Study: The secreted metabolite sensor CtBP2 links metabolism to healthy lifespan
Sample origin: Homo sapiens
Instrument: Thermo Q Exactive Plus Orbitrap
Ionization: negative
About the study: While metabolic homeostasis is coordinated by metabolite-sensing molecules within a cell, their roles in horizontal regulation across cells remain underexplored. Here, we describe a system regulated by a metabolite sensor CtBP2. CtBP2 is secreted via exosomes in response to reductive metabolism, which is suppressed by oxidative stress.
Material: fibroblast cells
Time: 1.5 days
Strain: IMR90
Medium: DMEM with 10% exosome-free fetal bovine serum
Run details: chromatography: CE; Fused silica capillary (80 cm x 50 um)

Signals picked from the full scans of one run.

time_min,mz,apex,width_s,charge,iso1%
8.58,338.066,9.0e4,4,1,11
8.58,426.012,3.1e4,4,1,10
8.58,436.043,1.1e4,4,1,18
8.58,552.953,8.0e3,6,1,16
8.58,534.020,5.9e3,4,-,-
8.59,259.022,9.2e4,5,1,7
8.59,356.999,2.2e4,5,1,7
8.59,168.529,1.2e4,4,-,-
8.60,454.976,1.3e4,6,1,13
8.61,76.970,1.6e4,5,-,-
8.61,334.879,1.5e4,60,-,-
8.62,94.981,4.3e4,5,-,-
8.62,108.996,3.6e4,4,-,-
8.62,98.974,7.6e3,4,-,-
8.62,510.859,5.3e3,48,-,-
8.62,488.877,3.4e4,61,-,-
8.62,247.093,1.5e4,4,1,10
8.62,216.928,8.4e3,61,-,-
8.63,307.112,1.9e4,6,1,15
8.64,449.079,5.2e3,6,1,26
8.65,115.040,1.8e4,4,-,-
8.65,98.974,7.8e3,16,-,-
8.66,174.947,4.3e4,7,-,-
8.66,96.960,8.7e3,2,-,-
8.66,351.102,6.0e3,5,1,19
8.68,414.845,7.9e3,20,-,-
8.68,233.078,6.4e3,5,-,-
8.68,608.836,5.3e3,33,-,-
8.68,302.081,5.3e3,4,1,19
8.68,390.900,7.1e4,71,-,-
8.68,94.981,4.6e4,5,-,-
8.68,73.029,1.0e4,8,-,-
8.68,352.890,5.7e3,49,-,-
8.69,76.970,1.5e4,5,-,-
8.69,155.002,1.3e4,15,-,-
8.70,181.072,1.8e4,4,-,-
8.70,412.882,6.7e3,72,-,-
8.70,279.049,6.2e3,4,-,-
8.72,259.022,7.5e4,5,1,8
8.72,356.999,1.3e4,5,-,-
8.72,454.976,1.3e4,4,1,7
8.73,176.936,3.6e4,4,-,-
8.74,174.947,4.1e4,10,-,-
8.75,108.996,3.9e4,7,-,-
8.75,302.099,1.2e4,4,1,15
8.75,261.038,1.1e4,4,-,-
8.76,76.970,1.6e4,4,-,-
8.78,586.854,1.9e4,53,-,-
8.78,75.562,1.7e4,8,-,-
8.78,105.019,9.9e3,3,-,-
8.80,356.387,1.9e4,6,3,33
8.80,267.038,1.1e4,5,-,-
8.81,584.072,1.8e4,5,2,38
8.81,76.970,1.5e4,6,-,-
8.81,267.289,5.6e3,4,-,-
8.81,535.084,5.3e4,5,2,34
8.81,181.072,5.3e4,3,1,5
8.81,279.049,1.7e4,3,-,-
8.81,241.093,1.4e4,3,-,-
8.81,377.025,8.9e3,3,-,-
8.81,633.061,7.2e3,6,2,38
8.81,314.905,6.4e3,59,-,-
8.84,231.027,9.7e3,5,-,-
8.84,233.078,8.0e3,4,-,-
8.85,152.002,5.2e3,4,-,-
8.87,108.996,3.6e4,5,-,-
8.87,354.061,7.9e3,4,-,-
8.87,254.913,6.0e3,26,-,-
8.88,158.925,1.1e4,85,-,-
8.89,356.999,8.0e3,5,-,-
8.90,259.022,3.2e4,5,-,-
8.90,76.970,1.7e4,6,-,-
8.92,442.017,2.9e5,5,1,11
8.92,539.994,5.9e4,6,1,14
8.92,220.505,5.4e4,5,2,18
8.92,362.050,3.3e4,5,1,12
8.92,637.970,3.2e4,5,1,16
8.92,98.974,7.1e3,5,-,-
8.92,833.924,5.9e3,5,-,-
8.92,96.971,5.6e3,6,-,-
8.93,735.947,1.7e4,5,1,19
8.93,417.016,1.1e4,5,-,-
8.93,96.960,8.2e3,3,-,-
8.94,382.550,7.8e4,5,2,25
8.94,254.698,2.8e4,5,3,28
8.94,431.539,5.2e3,4,2,47
8.95,766.108,1.9e4,6,1,23
8.95,73.029,1.1e4,14,-,-
8.98,304.061,1.5e4,5,1,17
8.98,261.038,1.2e4,4,1,10
9.00,174.947,4.4e4,9,-,-
9.00,275.088,2.3e4,5,1,15
9.00,75.562,1.7e4,12,-,-
9.00,76.970,1.5e4,7,-,-
9.00,194.988,6.2e3,89,-,-
9.00,108.996,3.9e4,10,-,-
9.00,624.985,5.3e3,5,-,-
9.01,233.078,6.7e4,6,1,8
9.01,89.024,5.2e4,2,-,-
9.01,94.981,4.8e4,6,-,-
9.02,176.936,3.9e4,10,-,-
9.03,331.055,8.7e3,6,-,-
9.04,158.925,9.5e3,5,-,-
9.04,96.960,7.4e3,6,-,-
9.04,555.994,5.9e3,8,-,-
9.06,176.936,3.6e4,4,-,-
9.06,174.947,3.1e4,5,-,-
9.07,78.960,5.2e3,8,-,-
9.07,259.022,3.2e4,8,-,-
9.08,134.047,8.2e3,3,-,-
9.08,356.999,6.7e3,8,-,-
9.08,96.960,6.0e3,6,-,-
9.11,171.041,1.3e4,3,-,-
9.11,287.028,8.3e3,4,-,-
9.12,186.045,3.3e4,4,1,8
9.12,189.051,1.7e4,4,-,-
9.12,208.983,1.1e4,7,-,-
9.12,98.974,9.6e3,27,-,-
9.13,187.001,1.3e5,6,1,5
9.13,87.009,2.5e4,5,-,-
9.13,90.028,2.4e5,4,1,1
9.13,710.045,7.8e4,6,1,17
9.13,719.952,6.1e4,5,-,-
9.13,817.929,1.6e4,5,1,15
9.13,933.467,7.7e3,4,-,-
9.13,201.038,7.7e3,5,-,-
9.13,915.907,6.2e3,5,-,-
9.13,347.053,5.6e3,4,-,-
9.14,346.055,3.5e5,4,1,9
9.14,621.975,1.6e5,4,1,12
9.14,187.042,1.5e5,5,1,6
9.14,853.052,8.4e4,3,1,27
9.14,290.967,8.1e4,3,1,6
9.14,134.047,5.7e4,3,1,7
9.14,951.030,4.0e4,3,1,17
9.14,427.019,3.7e4,4,-,-
9.14,271.103,2.0e4,3,-,-
9.14,279.048,1.5e4,4,-,-
9.14,179.056,1.5e4,4,-,-
9.14,1049.005,1.4e4,3,-,-
9.14,71.014,1.3e4,4,-,-
9.14,608.100,1.2e4,2,-,-
9.14,545.980,9.4e3,4,-,-
9.14,808.063,8.5e3,5,-,-
9.14,106.507,6.1e3,3,-,-
9.14,538.035,5.9e3,3,-,-
9.15,212.507,1.3e5,4,-,-
9.15,213.009,1.6e4,3,-,-
9.15,85.029,1.4e4,4,-,-
9.15,185.057,5.2e3,4,-,-
9.16,90.028,1.2e5,2,-,-
9.16,203.067,1.7e4,3,-,-
9.16,643.957,8.6e3,4,-,-
9.16,720.956,7.1e3,4,-,-
9.16,309.506,6.5e3,3,-,-
9.16,301.044,5.4e3,3,-,-
9.16,448.004,5.4e3,4,-,-
9.18,174.947,3.6e4,2,-,-
9.19,181.072,5.1e4,2,-,-
9.19,279.048,2.0e4,2,-,-
9.19,75.562,1.8e4,3,-,-
9.19,241.093,1.6e4,2,-,-
9.19,377.025,9.1e3,5,-,-
9.19,122.976,7.4e3,5,-,-
9.19,144.992,5.2e3,8,-,-
9.19,76.970,1.5e4,3,-,-
9.19,380.543,1.4e4,5,2,24
9.19,414.845,6.1e3,5,-,-
9.20,73.029,1.5e4,39,-,-
9.21,289.511,5.3e3,3,-,-
9.22,94.981,4.5e4,6,-,-
9.22,174.947,3.8e4,5,-,-
9.22,176.936,3.7e4,3,-,-
9.22,75.562,1.7e4,6,-,-
9.22,424.965,5.3e3,5,-,-
9.23,181.072,5.4e4,2,-,-
9.23,279.048,2.1e4,2,-,-
9.23,241.093,1.2e4,2,-,-
9.24,229.012,1.3e4,9,-,-
9.26,359.989,2.7e4,4,1,10
9.26,289.010,2.9e5,5,2,19
9.26,402.995,1.2e5,5,1,10
9.26,200.994,4.6e4,5,-,-
9.26,677.003,4.5e4,5,1,17
9.26,323.028,3.8e4,5,1,12
9.26,175.025,1.4e4,5,1,10
9.26,192.337,1.4e4,4,-,-
9.26,267.507,9.5e3,4,-,-
9.26,872.958,8.3e3,5,-,-
9.26,970.936,7.9e3,4,1,19
9.27,774.981,2.9e4,5,1,15
9.27,113.024,1.2e4,5,-,-
9.27,96.971,6.2e3,5,-,-
9.27,601.008,5.6e3,4,-,-
9.28,94.981,3.8e4,2,-,-
9.30,166.066,6.6e3,35,-,-
9.32,219.062,1.7e4,4,1,8
9.32,216.928,8.2e3,22,-,-
9.32,412.882,5.9e3,18,-,-
9.33,176.936,4.0e4,4,-,-
9.33,108.996,3.7e4,11,-,-
9.33,253.050,1.9e4,4,1,7
9.33,75.562,1.8e4,3,-,-
9.34,174.947,4.3e4,6,-,-
9.34,186.113,1.0e4,2,-,-
9.34,314.905,6.1e3,20,-,-
9.35,292.923,1.3e5,22,-,-
9.35,390.900,6.7e4,19,-,-
9.35,586.854,1.9e4,17,-,-
9.35,158.925,1.1e4,17,-,-
9.35,432.856,8.7e3,10,-,-
9.36,230.103,6.8e4,5,1,13
9.36,328.080,1.2e4,4,1,13
9.36,236.903,1.1e4,12,-,-
9.36,254.913,5.3e3,13,-,-
9.37,426.057,5.4e3,5,-,-
9.38,94.981,4.7e4,4,-,-
9.38,488.877,3.3e4,19,-,-
9.38,76.970,1.9e4,7,-,-
9.38,334.879,1.4e4,12,1,11
9.38,194.988,5.6e3,37,-,-
9.39,610.799,3.3e4,11,1,6
9.39,342.516,7.0e3,5,2,32
9.39,510.859,5.9e3,18,-,-
9.39,684.831,5.5e3,16,-,-
9.41,94.981,4.1e4,5,-,-
9.41,176.936,3.9e4,4,-,-
9.41,512.822,2.1e4,18,-,-
9.42,201.017,5.6e3,5,-,-
9.44,261.073,3.9e4,5,1,13
9.44,359.049,8.5e3,4,-,-
9.45,371.538,1.6e5,5,1,7
9.45,744.083,5.1e4,5,1,22
9.45,842.062,1.2e4,5,-,-
9.45,372.040,3.3e4,5,2,32
9.46,158.925,9.8e3,4,-,-
9.47,108.996,3.6e4,14,-,-
9.47,96.960,7.4e3,3,-,-
9.48,98.974,7.5e3,15,-,-
9.49,80.963,7.0e3,22,-,-
9.50,913.891,1.1e4,9,-,-
9.51,158.925,9.9e3,9,-,-
9.51,864.903,6.6e3,8,-,-
9.51,362.050,2.1e4,6,1,14
9.51,766.926,1.7e4,7,1,18
9.51,621.964,1.2e4,7,-,-
9.51,669.450,1.0e4,5,1,12
9.51,641.942,8.4e3,8,-,-
9.51,271.473,8.1e3,7,-,-
9.52,543.965,1.0e4,7,1,28
9.52,979.433,7.5e3,5,1,48
9.52,454.571,5.9e3,5,-,-
9.52,463.986,5.6e3,8,-,-
9.53,220.505,3.7e4,7,-,-
9.53,881.456,1.5e4,5,1,18
9.53,620.461,1.5e4,5,-,-
9.53,443.014,8.5e3,7,-,-
9.53,1028.421,5.1e3,5,-,-
9.54,260.488,2.5e5,6,1,3
9.54,717.936,1.2e5,8,1,12
9.54,668.948,3.7e4,5,1,15
9.54,260.989,2.7e4,6,2,29
9.54,570.971,2.5e4,5,1,9
9.54,832.467,1.7e4,4,1,23
9.54,783.479,1.6e4,4,1,11
9.54,832.968,7.1e3,5,2,56
9.54,881.957,6.4e3,4,-,-
9.54,783.980,5.9e3,4,-,-
9.54,532.967,5.2e3,5,2,41
9.55,930.444,1.2e4,4,-,-
9.55,718.438,7.7e3,6,-,-
9.55,320.461,6.9e3,9,-,-
9.56,330.059,7.1e3,5,-,-
9.56,301.483,7.0e3,8,-,-
9.57,402.011,1.5e5,5,1,9
9.57,499.987,2.7e4,6,1,11
9.57,815.914,2.6e4,9,-,-
9.57,322.044,2.1e4,5,1,12
9.57,200.502,1.3e4,5,2,20
9.57,388.065,6.2e3,5,-,-
9.57,246.017,5.3e3,19,-,-
9.58,597.964,1.2e4,5,-,-
9.60,94.981,4.3e4,11,-,-
9.62,488.877,3.0e4,5,-,-
9.62,610.799,2.3e4,5,1,8
9.62,512.822,1.8e4,5,-,-
9.62,586.854,1.5e4,5,-,-
9.62,257.078,1.1e4,5,1,15
9.62,432.856,6.6e3,5,-,-
9.63,176.936,3.9e4,9,-,-
9.63,75.562,1.7e4,11,-,-
9.63,76.970,1.6e4,5,-,-
9.63,334.879,1.2e4,5,-,-
9.63,196.951,5.2e3,7,-,-
9.63,412.882,5.1e3,4,-,-
9.64,78.960,5.6e3,7,-,-
9.67,598.948,3.7e4,5,1,13
9.67,897.897,8.5e3,5,-,-
9.69,402.995,3.3e5,6,-,-
9.69,500.971,7.8e4,5,1,11
9.69,359.989,1.2e4,5,-,-
9.69,800.922,5.2e3,7,-,-
9.70,323.028,3.7e4,5,-,-
9.70,200.994,3.6e4,5,-,-
9.71,403.998,3.3e4,5,1,29
9.71,702.945,2.4e4,12,-,-
9.71,909.991,1.2e4,5,1,26
9.72,489.993,1.1e4,8,-,-
9.72,1004.429,8.2e3,11,2,61
9.72,77.996,6.9e3,4,-,-
9.72,1010.476,6.1e3,4,-,-
9.73,134.047,6.9e3,4,-,-
9.75,158.925,4.3e4,4,-,-
9.76,682.014,6.1e4,9,-,-
9.76,252.497,1.2e4,4,-,-
9.76,299.037,5.1e3,3,-,-
9.77,625.947,2.0e4,10,-,-
9.77,683.009,1.5e4,8,-,-
9.77,907.454,1.4e4,8,-,-
9.77,426.034,1.3e4,8,-,-
9.77,770.474,1.2e4,5,-,-
9.77,760.489,1.1e4,5,-,-
9.77,263.475,1.0e4,8,-,-
9.77,956.444,6.5e3,7,-,-
9.77,1015.991,5.8e3,5,-,-
9.77,906.953,3.2e4,8,-,-
9.77,858.466,2.6e4,6,-,-
9.77,955.943,1.3e4,9,-,-
9.77,293.486,1.0e4,10,-,-
9.77,312.464,6.2e3,13,-,-
9.77,675.986,5.4e3,3,-,-
9.78,1014.489,1.6e4,4,2,175
9.78,524.962,1.1e4,6,-,-
9.78,819.464,9.1e3,5,2,104
9.78,134.047,8.8e3,3,-,-
9.78,868.454,8.2e3,7,-,-
9.78,301.474,8.1e3,6,-,-
9.78,392.903,7.9e3,5,-,-
9.78,587.978,7.7e3,9,-,-
9.79,759.487,6.3e4,5,-,-
9.79,778.461,8.6e3,5,-,-
9.79,565.961,8.4e3,9,-,-
9.79,238.891,8.1e3,5,-,-
9.79,1045.643,7.1e3,3,3,109
9.79,763.302,6.8e3,4,-,-
9.79,770.975,6.5e3,5,-,-
9.79,271.464,6.2e3,5,-,-
9.80,252.992,3.0e5,6,2,21
9.80,808.474,2.4e5,5,1,16
9.80,808.976,9.8e4,5,1,17
9.80,216.087,8.6e4,4,1,14
9.80,1013.486,8.5e4,4,2,143
9.80,857.965,6.8e4,6,1,13
9.80,158.925,5.4e4,4,-,-
9.80,759.988,2.5e4,5,-,-
9.80,126.499,1.9e4,6,-,-
9.80,172.098,1.5e4,3,-,-
9.80,112.556,1.5e4,4,-,-
9.80,80.963,1.5e4,6,-,-
9.80,300.484,1.4e4,5,-,-
9.80,408.003,1.2e4,3,-,-
9.80,106.507,9.9e3,6,-,-
9.80,71.914,5.3e3,7,-,-
9.81,857.464,1.9e5,6,-,-
9.81,427.019,6.6e4,6,-,-
9.81,252.989,4.2e4,6,-,-
9.81,527.970,3.3e4,9,-,-
9.81,516.972,2.3e4,6,2,40
9.81,89.833,8.1e3,5,-,-
9.81,158.921,7.6e3,4,-,-
9.81,763.259,7.5e3,4,-,-
9.81,827.449,7.1e3,6,-,-
9.81,543.944,6.3e3,7,-,-
9.81,95.276,6.2e3,4,-,-
9.82,906.452,6.9e4,8,-,-
9.82,573.950,6.1e3,3,-,-
9.83,955.442,2.8e4,8,-,-
9.83,683.019,6.0e3,4,-,-
9.83,701.942,1.8e5,12,-,-
9.83,750.931,1.0e4,3,-,-
9.83,703.946,9.6e3,12,-,-
9.83,98.974,9.4e3,17,-,-
9.83,77.996,6.5e3,5,-,-
9.84,799.919,3.5e4,4,1,18
9.84,723.923,7.5e3,12,-,-
9.85,94.981,3.8e4,3,-,-
9.85,897.897,9.7e3,3,-,-
9.87,176.936,3.8e4,5,-,-
9.87,108.996,3.5e4,8,-,-
9.87,75.561,1.8e4,6,-,-
9.88,305.045,6.1e4,5,1,11
9.88,500.998,1.1e4,5,1,20
9.89,296.978,1.1e4,4,-,-
9.89,403.021,7.3e3,4,-,-
9.89,394.955,6.7e3,5,-,-
9.90,94.981,4.3e4,3,-,-
9.90,199.001,2.0e4,4,-,-
9.92,334.879,1.4e4,15,-,-
9.92,236.903,9.1e3,13,-,-
9.92,510.859,5.7e3,15,-,-
